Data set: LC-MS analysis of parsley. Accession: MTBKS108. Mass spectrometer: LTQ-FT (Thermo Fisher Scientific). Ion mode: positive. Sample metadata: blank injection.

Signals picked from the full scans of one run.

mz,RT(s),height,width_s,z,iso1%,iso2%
343.2660,4046,7.8e3,16,-,-,-
650.0002,4046,6.1e3,11,-,-,-
526.1944,4046,6.0e3,16,-,-,-
581.5833,4049,7.5e3,11,-,-,-
249.2060,4051,9.0e3,18,-,-,-
327.2712,4053,5.8e3,85,1,34,-
581.5964,4055,7.1e3,49,-,-,-
650.0180,4055,6.8e3,40,-,-,-
613.9068,4055,5.0e3,42,-,-,-
1105.0086,4058,4.5e3,33,-,-,-
249.2060,4060,8.3e3,16,1,20,-
526.2147,4060,7.5e3,22,-,-,-
650.0284,4060,7.3e3,20,-,-,-
613.9169,4060,6.1e3,18,-,-,-
480.4561,4060,5.5e3,25,-,-,-
690.6541,4060,5.0e3,13,-,-,-
341.2505,4062,6.6e3,36,1,32,-
581.5711,4062,5.3e3,11,-,-,-
343.2661,4067,8.9e3,20,-,-,-
526.2233,4067,4.9e3,9,-,-,-
581.6095,4067,4.7e3,11,-,-,-
324.2069,4069,9.9e3,62,1,21,-
526.2078,4071,6.4e3,47,-,-,-
376.2327,4071,4.5e3,140,-,-,-
690.6393,4073,4.5e3,29,-,-,-
249.2060,4078,8.1e3,16,-,-,-
480.4445,4078,4.9e3,20,-,-,-
581.5727,4082,7.1e3,20,-,-,-
649.9900,4082,6.5e3,24,-,-,-
613.8809,4082,5.1e3,22,-,-,-
849.9770,4082,4.2e3,22,-,-,-
343.2661,4084,8.1e3,11,1,25,-
649.9989,4084,6.2e3,11,-,-,-
581.5638,4087,4.8e3,33,-,-,-
380.2278,4089,7.3e3,91,-,-,-
352.2514,4089,5.5e3,18,-,-,-
249.2060,4091,8.7e3,16,-,-,-
526.1874,4093,5.9e3,24,-,-,-
736.6509,4093,5.3e3,22,-,-,-
480.4271,4093,4.7e3,24,-,-,-
